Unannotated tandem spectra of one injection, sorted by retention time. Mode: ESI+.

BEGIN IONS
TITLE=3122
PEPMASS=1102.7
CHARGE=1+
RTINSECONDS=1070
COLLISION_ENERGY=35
1084.4 40
1044.4 38
989.5 8
892.4 11
666.2 99
665.2 100
648.2 21
647.3 23
633.2 9
608.4 9
607.2 10
504.1 9
486.2 20
485.2 18
END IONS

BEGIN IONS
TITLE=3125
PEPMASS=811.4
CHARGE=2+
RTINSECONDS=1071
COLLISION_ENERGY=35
1222.5 7
1221.4 9
1165.5 15
1164.4 17
1065.4 9
793.2 8
788.5 14
787.7 9
737.4 15
736.6 100
722.6 15
680.4 51
679.8 34
666.1 26
END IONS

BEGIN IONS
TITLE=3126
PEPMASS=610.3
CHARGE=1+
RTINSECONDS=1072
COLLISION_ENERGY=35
592.3 4
578.3 10
577.2 24
449.2 21
448.2 100
436.2 11
434.2 4
398.2 21
397.2 99
368.2 9
366.2 5
365.2 15
236.1 9
195.1 16
END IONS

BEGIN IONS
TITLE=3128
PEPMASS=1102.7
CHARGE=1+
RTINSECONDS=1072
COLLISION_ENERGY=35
1084.6 40
1083.7 9
1044.3 29
892.3 8
666.3 100
665.3 75
648.3 26
647.2 22
608.4 8
504.2 6
487.2 11
486.2 17
485.3 13
339.2 7
END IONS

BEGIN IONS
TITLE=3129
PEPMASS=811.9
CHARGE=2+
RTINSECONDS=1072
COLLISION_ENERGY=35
1222.5 11
1166.5 11
1165.5 25
1164.5 10
1066.4 9
788.5 20
737.5 44
736.7 100
723.5 11
722.8 16
681.4 10
680.5 68
679.7 11
666.2 21
END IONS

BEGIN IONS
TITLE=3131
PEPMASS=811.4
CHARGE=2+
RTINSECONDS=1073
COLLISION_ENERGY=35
1222.5 9
1221.5 10
1165.5 16
1164.5 19
1065.4 10
788.0 16
737.5 20
736.5 100
723.0 13
722.3 10
681.0 11
680.1 71
666.5 14
665.8 12
END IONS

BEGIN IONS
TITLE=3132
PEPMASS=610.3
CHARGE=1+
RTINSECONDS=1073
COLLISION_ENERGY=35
578.2 8
577.2 24
449.2 23
448.1 100
436.0 15
398.2 23
397.2 94
368.2 11
366.2 6
365.2 13
236.1 10
224.2 4
195.1 20
174.2 4
END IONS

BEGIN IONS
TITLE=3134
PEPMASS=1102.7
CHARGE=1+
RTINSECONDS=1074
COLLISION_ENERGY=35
1084.5 35
1044.5 30
971.3 7
893.2 9
666.3 100
665.2 57
648.4 27
647.3 17
632.2 7
608.2 8
607.3 9
486.3 20
485.2 13
339.2 8
END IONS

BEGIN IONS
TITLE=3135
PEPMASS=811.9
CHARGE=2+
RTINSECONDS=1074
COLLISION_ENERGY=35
1222.5 10
1166.5 10
1165.5 19
1164.4 8
1066.4 6
793.7 8
788.5 18
738.0 8
737.0 100
723.6 8
722.8 10
681.0 28
680.2 45
666.6 18
END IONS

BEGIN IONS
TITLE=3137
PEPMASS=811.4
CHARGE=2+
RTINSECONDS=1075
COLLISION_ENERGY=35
1221.6 11
1165.5 14
1164.5 21
1065.4 10
793.5 9
788.5 13
787.8 8
737.4 16
736.6 100
723.0 12
722.4 9
680.5 38
679.8 39
666.0 21
END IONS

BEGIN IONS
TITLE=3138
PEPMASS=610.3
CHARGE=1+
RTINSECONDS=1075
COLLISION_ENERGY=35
578.2 7
577.2 23
449.2 23
448.2 100
437.2 3
436.1 14
434.1 4
398.3 25
397.2 98
368.2 11
366.3 5
365.2 16
236.1 11
195.1 18
END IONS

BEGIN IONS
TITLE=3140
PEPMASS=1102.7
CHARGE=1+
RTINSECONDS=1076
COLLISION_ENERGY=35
1084.6 27
1044.3 31
989.5 9
892.4 6
746.1 6
666.3 100
665.2 74
648.3 16
647.4 23
608.3 16
607.3 10
486.2 18
485.3 13
339.2 12
END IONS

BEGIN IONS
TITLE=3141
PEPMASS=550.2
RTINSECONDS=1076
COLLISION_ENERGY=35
536.6 58
532.2 25
522.6 15
515.4 20
513.0 33
506.2 13
485.8 100
482.3 13
470.2 16
456.5 36
435.4 13
374.4 19
365.9 15
182.4 15
END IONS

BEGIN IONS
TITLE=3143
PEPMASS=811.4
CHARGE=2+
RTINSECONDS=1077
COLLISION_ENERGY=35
1222.5 9
1221.4 10
1165.5 17
1164.5 17
1065.4 9
788.1 15
737.5 24
736.6 100
727.7 6
722.7 17
680.9 18
680.0 62
666.4 17
665.7 10
END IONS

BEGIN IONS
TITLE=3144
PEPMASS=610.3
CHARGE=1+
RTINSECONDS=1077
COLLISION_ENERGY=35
578.2 9
577.2 24
449.2 23
448.2 100
437.1 3
436.1 13
434.2 3
398.2 23
397.2 94
368.2 12
366.3 5
365.2 13
236.2 9
195.1 17
END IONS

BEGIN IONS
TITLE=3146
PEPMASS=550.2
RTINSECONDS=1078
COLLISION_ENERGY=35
537.7 86
532.6 60
516.8 86
514.9 46
512.5 40
510.9 48
506.7 49
500.1 40
492.7 100
486.3 42
485.7 57
483.4 34
453.5 34
320.0 77
END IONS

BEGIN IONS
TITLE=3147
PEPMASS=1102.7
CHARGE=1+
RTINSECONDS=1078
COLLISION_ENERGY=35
1084.4 25
1044.3 32
893.3 6
892.4 13
666.2 100
665.2 59
648.3 19
647.2 14
608.3 9
607.3 10
487.2 8
486.2 14
485.3 15
339.2 11
END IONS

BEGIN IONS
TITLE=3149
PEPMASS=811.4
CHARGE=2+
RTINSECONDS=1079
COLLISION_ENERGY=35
1222.5 8
1221.4 11
1165.4 16
1164.5 22
1065.4 9
794.0 7
788.5 11
787.8 9
737.4 20
736.5 100
722.6 19
680.4 43
679.8 37
666.1 26
END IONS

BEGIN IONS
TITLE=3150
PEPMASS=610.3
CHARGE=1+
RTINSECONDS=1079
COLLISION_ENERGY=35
578.3 8
577.2 23
449.2 22
448.2 100
437.2 3
436.1 15
398.2 26
397.2 100
368.2 10
366.2 5
365.2 12
236.2 8
195.2 17
174.2 4
END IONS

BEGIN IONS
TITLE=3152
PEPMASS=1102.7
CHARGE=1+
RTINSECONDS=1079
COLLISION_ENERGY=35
1084.4 35
1044.3 25
989.5 5
892.6 10
666.2 100
665.2 77
648.3 29
647.3 21
608.3 9
607.3 6
487.2 8
486.3 25
485.4 14
339.3 5
END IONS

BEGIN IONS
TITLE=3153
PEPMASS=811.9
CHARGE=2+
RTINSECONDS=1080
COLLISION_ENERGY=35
1166.5 17
1165.5 26
1066.4 11
794.2 15
788.6 32
737.5 90
736.8 100
728.2 12
723.4 17
722.7 17
681.5 14
680.9 47
680.2 72
666.6 32
END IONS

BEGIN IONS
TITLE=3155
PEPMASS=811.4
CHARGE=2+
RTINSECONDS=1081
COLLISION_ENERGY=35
1222.4 14
1221.4 15
1165.4 24
1164.4 33
1065.4 13
793.1 12
788.0 25
737.0 100
736.3 90
723.0 19
722.3 16
680.4 59
679.8 62
666.1 38
END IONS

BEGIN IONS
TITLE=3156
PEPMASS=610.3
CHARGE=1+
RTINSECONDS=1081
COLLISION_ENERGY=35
578.3 9
577.2 23
449.3 24
448.2 100
436.2 11
398.2 25
397.3 98
368.1 11
366.2 5
365.2 14
236.2 10
224.2 4
195.1 18
174.3 3
END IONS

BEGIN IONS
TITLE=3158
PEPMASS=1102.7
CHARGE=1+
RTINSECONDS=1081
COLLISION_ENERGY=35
1084.5 35
1044.3 38
892.4 7
666.3 100
665.3 85
648.3 29
647.2 25
608.2 13
599.5 6
504.2 6
487.3 7
486.3 30
485.5 18
339.1 7
END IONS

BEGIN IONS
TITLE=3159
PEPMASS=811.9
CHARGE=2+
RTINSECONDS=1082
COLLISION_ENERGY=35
1222.5 15
1166.5 17
1165.5 25
1066.4 13
789.0 16
788.3 14
737.5 83
736.8 100
723.5 16
722.9 21
681.0 42
680.3 93
667.0 14
666.3 27
END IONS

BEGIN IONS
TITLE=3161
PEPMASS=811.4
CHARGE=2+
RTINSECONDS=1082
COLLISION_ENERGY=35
1222.4 10
1221.4 14
1165.4 20
1164.4 24
1065.4 12
793.6 14
788.0 25
736.9 91
736.3 69
723.1 17
722.3 13
681.0 14
680.0 100
666.0 33
END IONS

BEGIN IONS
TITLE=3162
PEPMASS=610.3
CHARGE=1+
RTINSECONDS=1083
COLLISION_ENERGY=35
578.3 8
577.2 23
449.2 23
448.2 100
436.1 13
398.2 22
397.2 95
368.1 12
366.2 5
365.2 12
236.2 9
224.1 3
195.1 16
174.2 3
END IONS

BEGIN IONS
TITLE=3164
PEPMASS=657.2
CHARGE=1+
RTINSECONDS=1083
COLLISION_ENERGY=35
494.9 35
333.0 100
318.0 3
END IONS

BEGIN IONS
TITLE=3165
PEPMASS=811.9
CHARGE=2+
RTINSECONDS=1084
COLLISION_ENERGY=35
1222.5 8
1166.4 8
1165.5 19
1164.5 7
1066.4 7
794.0 8
788.5 16
738.0 8
737.0 100
722.7 10
680.5 52
679.9 17
666.9 7
666.2 18
END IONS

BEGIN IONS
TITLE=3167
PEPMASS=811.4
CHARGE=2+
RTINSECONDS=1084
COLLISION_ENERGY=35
1222.5 11
1221.4 15
1165.5 20
1164.5 26
1066.5 10
1065.3 12
788.0 22
737.0 83
736.3 62
722.6 29
681.0 17
680.1 100
666.5 20
665.8 18
END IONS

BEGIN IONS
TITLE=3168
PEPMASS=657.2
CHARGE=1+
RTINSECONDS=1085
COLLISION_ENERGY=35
494.9 38
333.0 100
318.1 3
END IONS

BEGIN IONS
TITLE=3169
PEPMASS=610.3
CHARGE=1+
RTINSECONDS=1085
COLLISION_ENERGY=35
592.2 3
578.3 9
577.3 23
449.2 22
448.2 100
436.1 13
398.3 23
397.2 99
368.2 11
366.3 5
365.2 13
236.2 10
195.1 17
174.1 3
END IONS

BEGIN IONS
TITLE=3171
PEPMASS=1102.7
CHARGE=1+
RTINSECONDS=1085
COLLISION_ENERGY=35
1084.6 28
1044.4 25
893.3 7
892.3 8
666.2 100
665.2 57
648.3 17
647.2 21
608.4 10
607.2 11
504.2 6
487.2 8
486.3 25
485.3 11
END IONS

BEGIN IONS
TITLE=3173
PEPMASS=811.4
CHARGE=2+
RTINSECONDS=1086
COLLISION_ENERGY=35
1222.5 8
1221.5 9
1165.4 18
1164.4 15
1065.4 8
788.5 8
787.9 10
737.4 14
736.6 100
728.0 9
722.6 18
680.9 17
680.0 67
666.0 23
END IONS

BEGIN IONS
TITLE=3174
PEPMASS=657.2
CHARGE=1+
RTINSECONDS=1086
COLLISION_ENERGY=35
494.9 37
333.0 100
318.0 4
END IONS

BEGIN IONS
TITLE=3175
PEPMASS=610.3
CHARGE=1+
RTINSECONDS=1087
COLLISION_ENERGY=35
592.3 3
578.2 9
577.3 23
449.2 21
448.2 100
436.2 12
398.3 25
397.2 95
368.1 12
366.2 5
365.2 14
236.1 8
195.1 19
174.2 4
END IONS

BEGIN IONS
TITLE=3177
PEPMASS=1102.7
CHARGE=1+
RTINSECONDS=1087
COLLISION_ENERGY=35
1084.5 44
1044.4 34
989.4 9
893.2 11
666.3 100
665.2 75
648.2 34
647.2 19
608.4 8
607.2 13
487.3 10
486.3 18
485.5 25
339.1 11
END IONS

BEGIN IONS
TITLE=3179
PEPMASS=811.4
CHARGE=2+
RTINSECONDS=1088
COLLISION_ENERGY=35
1222.4 9
1221.4 9
1165.5 14
1164.5 17
1066.3 7
1065.4 6
793.1 6
788.1 18
737.4 21
736.5 100
722.6 17
681.1 9
680.1 70
666.0 22
END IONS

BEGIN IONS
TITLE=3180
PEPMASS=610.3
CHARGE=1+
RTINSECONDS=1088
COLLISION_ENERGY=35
578.3 9
577.3 21
449.2 26
448.2 96
436.2 13
434.2 3
398.2 23
397.2 100
368.1 11
366.2 5
365.2 15
236.2 10
195.1 18
174.2 3
END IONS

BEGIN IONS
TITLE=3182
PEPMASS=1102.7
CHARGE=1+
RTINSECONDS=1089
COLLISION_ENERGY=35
1084.6 34
1044.3 25
893.4 9
666.2 100
665.2 87
648.4 28
647.3 19
608.3 18
607.2 9
505.3 9
487.2 8
486.3 18
485.2 11
339.0 9
END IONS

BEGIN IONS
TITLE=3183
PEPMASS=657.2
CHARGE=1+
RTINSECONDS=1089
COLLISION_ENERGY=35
495.0 36
333.1 100
318.1 4
END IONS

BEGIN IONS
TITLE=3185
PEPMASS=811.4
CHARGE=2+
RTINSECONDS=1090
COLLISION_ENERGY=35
1222.5 12
1221.5 11
1165.5 19
1164.5 23
1065.4 11
793.2 10
788.5 16
737.0 100
736.3 59
722.6 26
680.9 17
680.1 85
666.5 20
665.8 13
END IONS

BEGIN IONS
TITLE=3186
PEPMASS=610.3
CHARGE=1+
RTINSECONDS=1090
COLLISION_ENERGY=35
578.3 9
577.2 23
449.2 21
448.2 100
436.1 14
398.2 24
397.2 96
368.2 10
366.3 5
365.2 13
236.2 10
224.2 3
195.1 19
174.2 3
END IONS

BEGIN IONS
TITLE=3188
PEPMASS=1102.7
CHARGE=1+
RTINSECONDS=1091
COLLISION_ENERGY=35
1084.6 28
1044.4 22
971.2 6
892.3 8
666.3 100
665.3 70
648.3 20
647.3 23
608.3 7
607.2 9
515.4 6
487.1 5
486.3 16
485.3 17
END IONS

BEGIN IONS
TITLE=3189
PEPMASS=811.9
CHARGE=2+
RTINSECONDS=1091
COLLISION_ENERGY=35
1222.5 14
1166.5 11
1165.5 27
1164.6 15
1066.4 10
788.5 23
737.4 53
736.7 100
723.6 10
722.8 20
681.0 33
680.2 71
667.0 11
666.3 26
END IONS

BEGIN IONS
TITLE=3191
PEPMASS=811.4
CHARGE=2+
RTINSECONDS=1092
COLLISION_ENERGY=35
1222.5 9
1221.5 11
1165.5 17
1164.4 18
1065.4 9
793.6 7
788.5 14
737.4 23
736.6 100
723.0 14
722.3 7
680.9 14
680.1 72
666.1 22
END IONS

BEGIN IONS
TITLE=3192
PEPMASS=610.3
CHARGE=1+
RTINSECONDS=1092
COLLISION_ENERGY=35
592.2 3
578.2 8
577.2 24
449.1 22
448.1 100
436.1 12
398.3 22
397.2 97
368.3 10
366.2 6
365.2 14
236.1 9
195.1 17
174.1 3
END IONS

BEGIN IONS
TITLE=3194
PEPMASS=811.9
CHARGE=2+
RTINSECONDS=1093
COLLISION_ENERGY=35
1222.5 12
1166.4 12
1165.5 21
1164.6 12
1066.4 10
794.0 10
788.5 23
737.4 57
736.7 100
723.0 23
680.9 30
680.2 66
666.6 23
666.0 9
END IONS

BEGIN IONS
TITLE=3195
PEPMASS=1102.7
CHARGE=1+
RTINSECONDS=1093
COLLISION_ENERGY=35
1084.6 42
1044.3 30
893.3 6
892.4 9
834.3 6
666.3 100
665.2 61
648.2 20
647.3 16
608.3 11
607.1 9
486.3 19
485.3 18
339.2 10
END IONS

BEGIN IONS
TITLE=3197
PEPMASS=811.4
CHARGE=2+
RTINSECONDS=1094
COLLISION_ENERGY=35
1222.5 9
1221.5 9
1165.5 16
1164.4 15
1065.3 8
793.1 7
788.5 12
787.8 8
737.5 18
736.6 100
722.7 17
680.5 50
679.7 30
666.1 25
END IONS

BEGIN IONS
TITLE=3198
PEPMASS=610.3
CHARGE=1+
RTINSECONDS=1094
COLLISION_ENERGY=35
578.3 10
577.2 25
449.3 24
448.1 100
436.1 13
398.2 24
397.2 95
368.2 11
366.3 5
365.3 14
236.3 10
224.2 4
195.1 18
174.2 3
END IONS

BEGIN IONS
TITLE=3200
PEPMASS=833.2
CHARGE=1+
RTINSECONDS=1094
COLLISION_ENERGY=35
671.0 18
509.0 36
347.1 100
332.2 11
END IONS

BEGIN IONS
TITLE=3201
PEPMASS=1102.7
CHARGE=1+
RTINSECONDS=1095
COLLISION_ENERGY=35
1084.6 37
1044.3 36
1043.5 8
893.5 10
892.3 7
666.3 100
665.3 89
648.3 29
647.2 18
608.3 17
607.1 10
486.2 27
485.3 15
339.2 7
END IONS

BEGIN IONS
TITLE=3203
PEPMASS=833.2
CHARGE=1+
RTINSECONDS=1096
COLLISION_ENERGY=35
670.8 16
508.9 37
347.1 100
332.1 12
END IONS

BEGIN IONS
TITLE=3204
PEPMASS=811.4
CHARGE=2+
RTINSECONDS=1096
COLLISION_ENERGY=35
1222.4 15
1221.5 12
1165.5 21
1164.5 27
1065.4 14
788.1 25
736.9 100
736.3 68
727.6 12
722.6 24
680.9 23
680.1 93
666.5 18
665.8 15
END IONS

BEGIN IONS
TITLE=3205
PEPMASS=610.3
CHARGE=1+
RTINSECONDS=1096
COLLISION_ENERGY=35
592.3 4
578.3 9
577.2 23
449.1 23
448.2 100
436.2 12
398.2 24
397.2 100
368.2 11
366.3 5
365.2 13
236.1 9
195.1 15
174.1 3
END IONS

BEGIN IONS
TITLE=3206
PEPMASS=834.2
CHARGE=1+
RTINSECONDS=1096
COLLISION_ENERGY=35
802.2 2
794.2 3
695.9 2
671.9 11
670.9 18
509.9 17
508.9 38
348.1 33
347.1 100
333.2 3
332.2 13
END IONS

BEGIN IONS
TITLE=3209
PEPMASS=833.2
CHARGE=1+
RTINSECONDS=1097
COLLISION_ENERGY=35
670.9 17
508.9 37
347.1 100
332.0 11
END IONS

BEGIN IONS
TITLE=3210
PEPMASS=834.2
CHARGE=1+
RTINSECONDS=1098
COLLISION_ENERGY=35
802.4 2
682.0 2
671.9 12
670.9 14
510.0 18
509.0 38
348.2 46
347.1 100
333.2 5
332.2 12
331.1 2
END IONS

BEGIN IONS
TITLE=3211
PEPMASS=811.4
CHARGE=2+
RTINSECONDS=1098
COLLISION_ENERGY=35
1222.4 14
1221.5 15
1165.4 20
1164.4 24
1065.4 13
793.1 11
788.1 22
737.0 100
736.3 54
722.7 24
681.0 18
680.1 97
666.5 24
665.7 15
END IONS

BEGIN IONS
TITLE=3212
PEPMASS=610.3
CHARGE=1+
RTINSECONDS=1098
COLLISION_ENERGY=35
592.2 3
578.3 9
577.3 24
449.3 19
448.2 100
436.1 13
398.3 24
397.2 99
368.1 11
366.2 5
365.2 15
236.2 8
195.2 15
174.2 3
END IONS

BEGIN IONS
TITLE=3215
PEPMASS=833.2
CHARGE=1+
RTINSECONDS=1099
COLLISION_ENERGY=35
670.9 18
509.0 35
347.1 100
332.0 11
END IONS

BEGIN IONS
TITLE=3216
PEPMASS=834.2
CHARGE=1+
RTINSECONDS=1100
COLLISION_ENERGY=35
752.3 3
672.0 7
670.8 19
510.1 8
508.9 40
348.1 23
347.1 100
333.1 2
332.0 11
331.0 2
END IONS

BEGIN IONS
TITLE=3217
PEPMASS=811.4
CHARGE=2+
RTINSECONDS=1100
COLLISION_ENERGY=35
1222.6 12
1221.5 14
1165.4 20
1164.4 31
1065.4 12
793.1 10
788.1 25
737.0 100
736.2 77
722.5 26
681.0 17
680.1 98
666.5 20
665.8 16
END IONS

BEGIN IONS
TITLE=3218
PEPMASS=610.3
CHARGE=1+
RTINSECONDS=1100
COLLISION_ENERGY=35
578.3 9
577.2 22
449.2 25
448.2 100
436.2 13
398.3 20
397.2 97
368.2 12
366.2 4
365.2 15
236.2 11
224.2 3
195.1 18
174.2 4
END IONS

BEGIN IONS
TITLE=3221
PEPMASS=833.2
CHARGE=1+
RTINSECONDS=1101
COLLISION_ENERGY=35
809.3 2
670.8 17
509.0 37
347.1 100
332.1 12
END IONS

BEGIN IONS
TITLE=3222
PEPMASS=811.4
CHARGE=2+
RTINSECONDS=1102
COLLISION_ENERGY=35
1222.5 11
1221.5 13
1165.5 20
1164.4 32
1065.4 11
737.5 21
736.8 82
736.2 64
723.1 14
722.4 13
680.9 19
680.0 100
666.5 20
665.7 13
END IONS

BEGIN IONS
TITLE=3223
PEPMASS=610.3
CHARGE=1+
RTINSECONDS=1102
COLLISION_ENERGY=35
592.2 4
578.3 10
577.2 24
449.2 24
448.2 93
436.1 12
398.2 24
397.2 100
368.2 11
366.3 6
365.2 15
236.1 10
195.1 17
174.2 4
END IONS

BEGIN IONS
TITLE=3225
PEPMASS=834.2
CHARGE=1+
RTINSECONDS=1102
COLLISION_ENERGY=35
818.1 10
802.4 15
793.6 15
789.6 9
696.4 10
695.7 18
681.9 12
671.5 35
509.9 49
508.9 25
348.1 81
347.1 100
333.3 10
332.1 9
END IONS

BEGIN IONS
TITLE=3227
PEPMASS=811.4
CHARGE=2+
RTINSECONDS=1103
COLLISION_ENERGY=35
1221.5 10
1165.5 14
1164.5 19
1065.4 8
788.5 11
737.3 18
736.5 100
727.9 9
722.6 16
681.1 10
680.4 36
679.7 37
666.5 12
665.8 13
END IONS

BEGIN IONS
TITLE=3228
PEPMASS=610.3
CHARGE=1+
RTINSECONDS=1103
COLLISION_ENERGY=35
578.3 9
577.2 24
449.2 23
448.2 100
436.1 13
434.2 3
398.2 24
397.2 99
368.2 11
366.3 4
365.2 14
236.2 10
195.1 19
174.2 4
END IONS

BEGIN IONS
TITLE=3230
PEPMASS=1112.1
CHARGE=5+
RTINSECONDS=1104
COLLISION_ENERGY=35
1898.4 21
1684.5 14
1477.7 32
1445.5 100
1444.6 35
1438.8 17
1361.3 92
1360.6 34
1356.2 18
1335.8 21
1318.1 16
1303.9 14
1083.4 29
612.1 14
END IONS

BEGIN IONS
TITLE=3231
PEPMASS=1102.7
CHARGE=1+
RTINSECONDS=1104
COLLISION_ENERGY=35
1084.7 30
1084.1 7
1044.4 36
892.3 8
666.3 100
665.3 69
648.3 25
647.2 21
608.2 12
607.3 7
504.2 6
486.2 16
485.3 21
339.2 10
END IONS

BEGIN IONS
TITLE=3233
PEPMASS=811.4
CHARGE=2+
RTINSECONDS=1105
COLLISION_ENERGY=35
1222.4 7
1221.5 11
1165.4 15
1164.4 16
1066.5 7
1065.4 9
793.6 12
788.1 15
737.4 20
736.5 100
722.6 19
680.9 13
680.0 60
666.1 22
END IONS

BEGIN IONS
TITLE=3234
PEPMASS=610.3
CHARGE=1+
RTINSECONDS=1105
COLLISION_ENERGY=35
578.3 8
577.2 25
449.2 23
448.2 100
436.1 12
398.3 23
397.3 97
368.1 12
366.3 5
365.2 15
336.3 3
236.2 8
195.1 18
174.1 3
END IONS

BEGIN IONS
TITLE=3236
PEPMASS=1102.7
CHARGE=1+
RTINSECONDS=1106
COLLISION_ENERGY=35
1084.6 36
1044.4 20
1043.7 8
989.4 8
893.2 9
666.3 100
665.2 72
648.2 17
647.2 20
608.2 14
487.3 9
486.2 20
485.2 24
339.2 10
END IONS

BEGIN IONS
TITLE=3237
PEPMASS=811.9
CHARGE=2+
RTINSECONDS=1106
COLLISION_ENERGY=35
1222.5 11
1166.5 14
1165.5 28
1164.5 10
1066.4 9
794.0 10
788.5 25
737.4 68
736.7 100
723.0 25
680.6 84
679.9 24
666.9 15
666.2 26
END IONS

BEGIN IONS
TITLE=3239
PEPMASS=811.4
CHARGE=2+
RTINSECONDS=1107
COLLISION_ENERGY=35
1222.5 6
1221.5 8
1165.5 13
1164.4 19
1065.4 9
793.6 6
788.5 11
787.8 6
737.4 15
736.5 100
722.7 18
680.4 44
679.8 34
666.1 26
END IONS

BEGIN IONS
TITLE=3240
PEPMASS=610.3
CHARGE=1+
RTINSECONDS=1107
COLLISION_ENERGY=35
578.3 9
577.2 24
449.2 23
448.2 98
436.2 12
398.3 24
397.2 100
368.1 12
366.2 5
365.3 13
236.1 9
224.2 4
195.1 17
192.1 3
END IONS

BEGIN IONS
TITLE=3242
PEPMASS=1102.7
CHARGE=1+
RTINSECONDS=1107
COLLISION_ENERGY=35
1084.6 38
1044.4 30
971.4 6
893.2 10
892.3 5
666.3 100
665.3 78
648.2 34
647.2 20
608.3 8
607.3 6
486.2 22
485.3 19
339.1 5
END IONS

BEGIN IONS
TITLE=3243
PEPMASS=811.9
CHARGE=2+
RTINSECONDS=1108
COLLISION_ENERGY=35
1222.5 17
1166.4 16
1165.5 27
1164.6 13
793.6 12
788.9 17
737.5 72
736.7 100
723.4 12
722.8 12
681.0 47
680.2 71
666.9 15
666.2 27
END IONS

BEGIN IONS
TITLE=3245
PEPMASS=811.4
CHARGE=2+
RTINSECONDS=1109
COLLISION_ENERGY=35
1222.5 8
1221.5 10
1165.5 17
1164.4 20
1065.4 9
788.5 13
787.7 10
737.3 19
736.5 100
728.1 7
723.0 13
680.6 41
679.8 42
666.1 19
END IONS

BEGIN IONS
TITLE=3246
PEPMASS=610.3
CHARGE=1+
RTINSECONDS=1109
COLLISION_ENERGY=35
592.2 4
578.3 10
577.2 22
449.3 21
448.2 100
436.3 9
435.7 4
398.2 27
397.2 92
368.2 13
366.3 6
365.3 13
236.2 8
195.2 18
END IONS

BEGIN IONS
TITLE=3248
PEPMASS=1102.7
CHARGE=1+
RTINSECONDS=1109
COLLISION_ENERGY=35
1084.7 27
1084.1 14
1044.2 28
989.6 7
893.4 11
892.4 8
666.3 100
665.2 99
648.3 24
647.3 21
608.4 5
607.3 11
486.2 23
485.3 17
END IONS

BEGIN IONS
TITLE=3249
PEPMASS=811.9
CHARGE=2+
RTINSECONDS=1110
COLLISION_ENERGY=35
1222.5 14
1166.4 12
1165.5 27
1164.5 12
1066.4 10
794.0 11
788.6 23
737.4 52
736.7 100
723.5 10
722.8 20
681.0 30
680.3 74
666.2 23
END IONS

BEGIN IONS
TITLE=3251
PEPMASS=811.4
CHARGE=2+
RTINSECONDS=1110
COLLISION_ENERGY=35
1222.5 13
1221.5 14
1165.4 23
1164.5 32
1065.4 13
793.4 13
788.1 26
737.0 100
736.2 81
722.6 29
681.0 17
680.0 100
666.5 24
665.8 18
END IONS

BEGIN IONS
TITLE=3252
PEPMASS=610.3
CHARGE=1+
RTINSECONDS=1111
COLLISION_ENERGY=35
592.3 4
578.3 8
577.2 22
449.2 22
448.2 100
436.2 13
398.3 27
397.2 96
368.2 11
366.3 6
365.2 14
236.3 10
224.2 4
195.1 20
END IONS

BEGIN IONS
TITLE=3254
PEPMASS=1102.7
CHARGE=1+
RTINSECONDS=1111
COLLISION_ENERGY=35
1084.4 39
1044.4 24
1043.5 6
989.4 8
892.2 7
666.2 100
665.2 75
648.3 28
647.2 18
608.2 8
607.2 11
486.3 23
485.3 19
339.2 9
END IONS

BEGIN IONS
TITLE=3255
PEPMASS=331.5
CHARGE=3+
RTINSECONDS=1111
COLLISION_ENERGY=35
475.3 22
461.3 100
452.4 3
447.3 27
438.4 11
430.4 2
424.7 3
424.1 9
402.8 5
397.4 2
396.6 11
322.2 20
316.1 49
306.4 12
END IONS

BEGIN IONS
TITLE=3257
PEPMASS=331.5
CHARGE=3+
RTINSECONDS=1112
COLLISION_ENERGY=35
475.3 21
461.4 100
460.6 4
452.4 4
447.9 6
447.2 21
438.3 10
424.1 8
396.7 9
322.2 20
316.3 32
315.6 14
307.2 3
306.3 10
END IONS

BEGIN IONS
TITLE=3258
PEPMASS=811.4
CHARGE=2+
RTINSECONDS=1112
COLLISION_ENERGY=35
1222.5 9
1221.5 9
1165.5 18
1164.4 21
1066.5 7
1065.4 8
793.1 9
788.1 16
737.4 22
736.6 100
722.7 23
681.0 11
680.1 72
666.1 25
END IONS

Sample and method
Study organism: Spinacia oleracea
MS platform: LTQ-FT (Thermo Fisher Scientific)
Run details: treatment: normal film; organism: Spinacia oleracea; cultivar: Kurohaminstarland
